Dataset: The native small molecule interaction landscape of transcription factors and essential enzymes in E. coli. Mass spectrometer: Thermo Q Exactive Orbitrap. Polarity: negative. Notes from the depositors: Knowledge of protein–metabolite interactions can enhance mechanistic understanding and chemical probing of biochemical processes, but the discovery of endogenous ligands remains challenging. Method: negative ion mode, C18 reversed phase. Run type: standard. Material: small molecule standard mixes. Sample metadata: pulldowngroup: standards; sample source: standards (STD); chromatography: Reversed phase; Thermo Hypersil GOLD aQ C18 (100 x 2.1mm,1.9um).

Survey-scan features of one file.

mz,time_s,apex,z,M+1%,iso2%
520.270,215,5.2e4,-,-,-
286.166,215,4.8e4,-,-,-
498.592,215,4.0e4,-,-,-
499.937,215,4.0e4,-,-,-
602.245,215,3.5e4,-,-,-
584.814,215,2.1e4,-,-,-
191.014,215,2.0e4,-,-,-
227.058,216,1.2e5,-,-,-
308.014,216,9.6e4,-,-,-
167.996,216,7.1e4,-,-,-
570.309,216,5.6e4,1,44,-
238.912,216,2.6e4,-,-,-
174.894,216,1.8e4,-,-,-
401.996,217,6.5e4,-,-,-
361.093,217,4.7e4,-,-,-
371.160,217,4.4e4,-,-,-
388.864,217,2.5e4,-,-,-
486.882,217,1.8e4,-,-,-
331.082,218,1.2e5,-,-,-
318.077,218,5.0e4,-,-,-
212.074,218,4.7e4,-,-,-
288.051,218,2.4e4,-,-,-
190.086,219,1.2e5,-,-,-
242.058,219,7.6e4,-,-,-
158.060,219,4.8e4,-,-,-
355.109,219,4.1e4,-,-,-
331.071,219,4.0e4,-,-,-
317.024,219,3.7e4,-,-,-
207.029,219,2.2e4,-,-,-
164.983,219,2.0e4,-,-,-
244.163,219,1.7e4,-,-,-
304.064,220,8.5e4,-,-,-
163.075,220,4.5e4,-,-,-
429.212,220,3.5e4,-,-,-
345.192,220,2.1e4,-,-,-
454.841,220,1.5e4,-,-,-
326.901,221,1.0e5,-,-,-
403.082,221,9.1e4,-,-,-
255.035,221,6.1e4,-,-,-
197.117,221,3.6e4,-,-,-
505.265,221,3.4e4,-,-,-
373.223,221,2.9e4,-,-,-
330.839,221,2.9e4,-,-,-
433.244,221,2.4e4,-,-,-
287.150,221,1.8e4,-,-,-
243.069,222,1.2e5,-,-,-
359.092,222,9.0e4,-,-,-
415.233,222,5.6e4,-,-,-
461.239,222,3.4e4,-,-,-
318.873,222,3.0e4,-,-,-
295.060,222,2.5e4,-,-,-
421.207,222,2.5e4,-,-,-
293.034,222,2.5e4,-,-,-
200.988,222,2.1e4,-,-,-
315.180,223,7.0e4,-,-,-
245.175,223,5.5e4,-,-,-
387.944,223,4.6e4,-,-,-
528.961,223,4.5e4,-,-,-
397.973,223,3.3e4,-,-,-
429.085,223,2.9e4,-,-,-
298.861,223,2.9e4,-,-,-
291.029,223,2.9e4,-,-,-
315.123,223,2.3e4,-,-,-
285.134,223,1.9e4,-,-,-
270.977,223,1.7e4,-,-,-
309.153,224,1.2e5,1,23,-
383.025,224,8.8e4,-,-,-
352.997,224,6.5e4,-,-,-
370.165,224,6.2e4,-,-,-
337.032,224,5.5e4,-,-,-
153.018,224,5.1e4,-,-,-
466.990,224,4.6e4,-,-,-
413.218,224,3.7e4,-,-,-
179.070,224,3.7e4,-,-,-
527.181,224,3.4e4,-,-,-
388.974,224,3.2e4,-,-,-
394.918,224,3.0e4,-,-,-
295.098,224,2.9e4,-,-,-
496.806,224,2.7e4,-,-,-
311.925,224,2.5e4,-,-,-
317.196,224,2.4e4,-,-,-
218.957,224,2.2e4,-,-,-
344.907,224,2.2e4,-,-,-
191.107,224,2.1e4,-,-,-
463.217,224,1.8e4,-,-,-
300.894,224,1.6e4,-,-,-
506.835,225,1.0e5,-,-,-
344.867,225,5.8e4,-,-,-
313.052,225,5.6e4,-,-,-
414.097,225,5.1e4,-,-,-
197.060,225,4.9e4,-,-,-
489.270,225,4.1e4,-,-,-
424.867,225,3.9e4,-,-,-
327.003,225,3.0e4,-,-,-
337.102,225,2.8e4,-,-,-
366.849,225,2.8e4,-,-,-
414.134,225,2.7e4,-,-,-
475.254,225,2.3e4,-,-,-
479.249,225,2.1e4,-,-,-
321.904,225,2.0e4,-,-,-
189.091,226,1.2e5,-,-,-
335.128,226,1.1e5,1,19,-
335.105,226,7.6e4,-,-,-
255.160,226,7.5e4,-,-,-
371.207,226,4.1e4,-,-,-
428.113,226,3.9e4,-,-,-
171.044,226,3.6e4,-,-,-
343.135,226,3.4e4,-,-,-
369.191,226,3.4e4,-,-,-
371.171,226,3.3e4,-,-,-
173.060,226,3.0e4,-,-,-
362.103,226,2.4e4,-,-,-
220.026,226,2.4e4,-,-,-
503.285,226,2.0e4,-,-,-
433.206,226,1.9e4,-,-,-
173.044,226,1.8e4,-,-,-
451.254,226,1.5e4,-,-,-
427.110,227,7.0e4,-,-,-
307.097,227,6.6e4,-,-,-
303.114,227,5.2e4,-,-,-
383.081,227,3.9e4,-,-,-
415.102,227,3.4e4,-,-,-
426.170,227,3.0e4,-,-,-
311.186,227,2.8e4,-,-,-
477.234,227,2.3e4,-,-,-
240.910,227,2.3e4,-,-,-
232.914,227,1.8e4,-,-,-
159.938,228,9.3e4,-,-,-
266.085,228,4.5e4,-,-,-
255.066,228,3.9e4,-,-,-
259.124,228,3.3e4,-,-,-
327.127,229,7.8e4,-,-,-
161.060,229,6.1e4,-,-,-
283.155,229,6.0e4,-,-,-
343.212,229,4.7e4,-,-,-
398.103,229,3.6e4,-,-,-
346.902,229,3.4e4,-,-,-
443.228,229,2.6e4,-,-,-
563.307,229,2.1e4,-,-,-
213.113,229,1.8e4,-,-,-
400.883,229,1.8e4,-,-,-
465.234,229,1.6e4,-,-,-
187.939,229,1.4e4,-,-,-
257.082,230,1.1e5,-,-,-
321.174,230,8.2e4,-,-,-
285.171,230,5.2e4,-,-,-
383.207,230,2.3e4,-,-,-
201.076,230,2.0e4,-,-,-
272.921,230,1.9e4,-,-,-
551.306,230,1.9e4,-,-,-
336.920,230,1.7e4,-,-,-
505.092,231,9.8e4,-,-,-
401.218,231,2.9e4,-,-,-
281.138,231,2.6e4,-,-,-
215.128,232,9.7e4,-,-,-
252.042,232,9.3e4,-,-,-
371.103,232,8.3e4,-,-,-
259.049,232,8.1e4,-,-,-
253.144,232,7.8e4,-,-,-
343.107,232,7.7e4,-,-,-
201.149,232,7.5e4,-,-,-
288.034,232,5.8e4,-,-,-
392.114,232,5.6e4,-,-,-
161.934,232,5.1e4,-,-,-
209.154,232,4.4e4,-,-,-
284.093,232,3.7e4,-,-,-
493.265,232,2.5e4,-,-,-
257.102,232,1.9e4,-,-,-
198.953,232,1.7e4,-,-,-
162.967,232,1.6e4,-,-,-
286.043,233,6.5e4,-,-,-
329.139,233,4.8e4,-,-,-
268.933,233,4.5e4,-,-,-
269.165,233,4.3e4,-,-,-
240.932,233,4.3e4,-,-,-
259.155,233,3.7e4,-,-,-
259.191,233,3.0e4,-,-,-
255.030,233,2.8e4,-,-,-
414.889,233,1.8e4,-,-,-
403.233,233,1.6e4,-,-,-
323.168,234,1.1e5,1,28,-
244.061,234,9.8e4,-,-,-
224.165,234,3.8e4,-,-,-
181.159,234,3.6e4,-,-,-
372.134,234,2.8e4,-,-,-
241.050,234,2.4e4,-,-,-
419.228,234,2.0e4,-,-,-
584.815,235,2.3e4,-,-,-
523.275,235,1.6e4,-,-,-
279.163,236,1.1e5,-,-,-
204.942,236,9.6e4,-,-,-
271.191,236,8.7e4,-,-,-
360.900,236,3.4e4,-,-,-
429.249,236,2.9e4,-,-,-
273.170,236,2.7e4,-,-,-
487.254,236,2.6e4,-,-,-
503.250,236,2.1e4,-,-,-
366.913,236,2.0e4,-,-,-
425.148,236,2.0e4,-,-,-
421.208,236,1.6e4,-,-,-
388.864,236,1.5e4,-,-,-
537.119,237,7.3e4,-,-,-
379.156,237,6.4e4,-,-,-
261.103,237,5.9e4,-,-,-
353.200,237,5.7e4,-,-,-
211.097,237,3.1e4,-,-,-
369.127,237,3.1e4,-,-,-
162.033,237,2.8e4,-,-,-
414.135,237,2.8e4,-,-,-
417.249,237,2.6e4,-,-,-
177.091,237,2.1e4,-,-,-
463.255,237,2.1e4,-,-,-
524.081,239,9.9e4,-,-,-
313.145,239,7.8e4,-,-,-
164.083,239,7.5e4,-,-,-
325.202,239,6.0e4,-,-,-
203.945,239,5.4e4,-,-,-
397.224,239,4.4e4,-,-,-
231.160,239,2.7e4,-,-,-
397.186,239,1.7e4,-,-,-
341.142,240,8.6e4,-,-,-
359.092,240,6.9e4,-,-,-
223.133,240,3.0e4,-,-,-
339.181,240,2.6e4,-,-,-
471.259,240,2.5e4,-,-,-
509.113,240,2.0e4,-,-,-
463.218,240,1.7e4,-,-,-
163.075,241,6.4e4,-,-,-
243.066,241,3.6e4,-,-,-
389.218,241,2.6e4,-,-,-
185.154,241,2.3e4,-,-,-
519.280,241,2.0e4,-,-,-
444.181,241,2.0e4,-,-,-
221.022,241,2.0e4,-,-,-
252.043,242,1.2e5,-,-,-
337.121,242,2.3e4,-,-,-
459.260,242,2.3e4,-,-,-
447.260,242,1.8e4,-,-,-
272.195,242,1.8e4,-,-,-
159.007,242,1.6e4,-,-,-
329.176,243,1.2e5,-,-,-
224.027,243,1.0e5,-,-,-
281.176,243,7.4e4,-,-,-
225.025,243,7.3e4,-,-,-
337.184,243,6.3e4,-,-,-
240.058,243,4.2e4,-,-,-
301.165,243,3.8e4,-,-,-
346.864,243,2.6e4,-,-,-
217.126,243,2.4e4,-,-,-
161.841,243,1.9e4,-,-,-
199.850,243,1.7e4,-,-,-
183.010,244,4.8e4,-,-,-
267.160,244,4.3e4,-,-,-
459.138,244,3.1e4,-,-,-
441.250,244,3.0e4,-,-,-
421.226,244,2.8e4,-,-,-
342.113,244,2.4e4,-,-,-
485.275,244,2.1e4,-,-,-
517.265,244,2.0e4,-,-,-
245.102,244,1.7e4,-,-,-
487.291,244,1.7e4,-,-,-
193.086,244,1.7e4,-,-,-
551.306,244,1.6e4,-,-,-
407.280,245,1.2e5,-,-,-
455.142,245,1.2e5,-,-,-
287.186,245,8.1e4,-,-,-
294.183,245,5.7e4,-,-,-
367.214,245,4.0e4,-,-,-
285.066,245,3.8e4,-,-,-
453.285,245,2.9e4,-,-,-
273.207,245,2.9e4,-,-,-
411.239,245,2.8e4,-,-,-
281.082,245,2.7e4,-,-,-
231.050,245,2.1e4,-,-,-
164.839,245,2.0e4,-,-,-
561.291,245,1.6e4,-,-,-
313.202,246,8.7e4,-,-,-
329.129,246,7.6e4,-,-,-
507.281,246,2.3e4,-,-,-
174.023,246,1.9e4,-,-,-
393.171,247,8.6e4,-,-,-
400.119,247,5.5e4,-,-,-
197.060,247,4.4e4,-,-,-
256.191,247,4.4e4,-,-,-
283.061,247,3.5e4,-,-,-
424.119,247,3.3e4,-,-,-
523.129,247,2.9e4,-,-,-
229.942,247,2.4e4,-,-,-
216.038,247,2.4e4,-,-,-
209.154,247,2.3e4,-,-,-
394.942,248,1.1e5,-,-,-
155.107,248,4.6e4,-,-,-
383.143,248,4.3e4,-,-,-
456.145,248,4.1e4,-,-,-
399.238,248,3.8e4,-,-,-
165.091,248,3.2e4,-,-,-
465.234,248,2.1e4,-,-,-
169.086,248,2.0e4,-,-,-
185.060,248,1.9e4,-,-,-
307.041,248,1.8e4,-,-,-
491.122,249,1.1e5,-,-,-
413.104,249,8.0e4,-,-,-
175.075,249,7.8e4,-,-,-
323.187,249,7.5e4,-,-,-
191.107,249,3.7e4,-,-,-
415.101,249,2.1e4,-,-,-
194.081,250,1.2e5,-,-,-
377.128,250,1.2e5,-,-,-
351.134,250,1.1e5,-,-,-
361.151,250,1.0e5,-,-,-
229.144,250,8.8e4,-,-,-
393.100,250,7.1e4,-,-,-
507.085,250,6.6e4,-,-,-
320.057,250,6.5e4,-,-,-
445.115,250,6.2e4,-,-,-
407.156,250,5.5e4,-,-,-
553.091,250,5.5e4,-,-,-
205.122,250,4.4e4,-,-,-
185.521,250,4.2e4,-,-,-
353.130,250,3.7e4,-,-,-
385.223,250,3.5e4,-,-,-
235.134,250,3.4e4,-,-,-
260.902,250,3.3e4,-,-,-
329.152,250,3.2e4,-,-,-
345.228,250,2.8e4,-,-,-
457.244,250,2.3e4,-,-,-
547.312,250,2.2e4,-,-,-
197.117,250,1.9e4,-,-,-
239.165,251,3.9e4,-,-,-
337.205,251,3.7e4,-,-,-
216.853,251,2.7e4,-,-,-
238.912,251,2.7e4,-,-,-
252.928,251,2.7e4,-,-,-
305.049,251,2.5e4,-,-,-
459.260,251,2.1e4,-,-,-
225.043,252,5.6e4,-,-,-
355.212,252,4.6e4,-,-,-
403.023,252,3.2e4,-,-,-
521.260,252,2.5e4,-,-,-
545.296,252,2.4e4,-,-,-
223.094,252,2.2e4,-,-,-
491.286,252,2.2e4,-,-,-
233.029,252,1.8e4,-,-,-
287.223,253,8.3e4,-,-,-
357.228,253,5.6e4,-,-,-
251.165,253,4.0e4,-,-,-
414.134,253,2.9e4,-,-,-
257.103,253,1.9e4,-,-,-
503.286,253,1.8e4,-,-,-
267.197,253,1.7e4,-,-,-
173.954,253,1.7e4,-,-,-
398.103,254,1.1e5,-,-,-
291.124,254,8.6e4,-,-,-
469.157,254,7.2e4,-,-,-
295.155,254,5.6e4,-,-,-
445.244,254,3.6e4,-,-,-
324.897,254,3.2e4,-,-,-
307.195,254,3.1e4,-,-,-
475.291,254,1.8e4,-,-,-
201.076,254,1.6e4,-,-,-
252.043,255,1.1e5,-,-,-
175.019,255,1.9e4,-,-,-
346.864,255,1.8e4,-,-,-
369.228,256,3.3e4,-,-,-
295.191,256,2.8e4,-,-,-
297.207,257,1.0e5,-,-,-
293.139,257,8.6e4,-,-,-
282.059,257,7.6e4,-,-,-
407.280,257,6.3e4,-,-,-
235.170,257,3.0e4,-,-,-
322.906,257,2.5e4,-,-,-
453.286,257,2.3e4,-,-,-
443.265,257,2.3e4,-,-,-
270.207,258,1.2e5,-,-,-
229.180,258,1.1e5,-,-,-
280.061,258,7.6e4,-,-,-
324.939,258,3.6e4,-,-,-
245.175,258,2.9e4,-,-,-
311.186,260,2.6e4,-,-,-
417.249,260,1.8e4,-,-,-
385.101,261,9.1e4,-,-,-
272.038,261,3.8e4,-,-,-
335.223,261,2.1e4,-,-,-
517.301,261,2.0e4,-,-,-
239.040,262,8.0e4,-,-,-
330.606,262,7.5e4,-,-,-
249.149,262,6.9e4,-,-,-
343.249,262,6.5e4,-,-,-
502.859,262,5.9e4,-,-,-
409.161,262,5.5e4,-,-,-
381.100,262,4.5e4,-,-,-
371.243,262,4.2e4,-,-,-
310.931,262,3.6e4,-,-,-
255.035,262,3.5e4,-,-,-
436.899,262,3.4e4,-,-,-
390.860,262,3.2e4,-,-,-
552.827,262,2.9e4,-,-,-
270.059,262,2.9e4,-,-,-
301.238,262,2.8e4,-,-,-
486.882,262,2.6e4,-,-,-
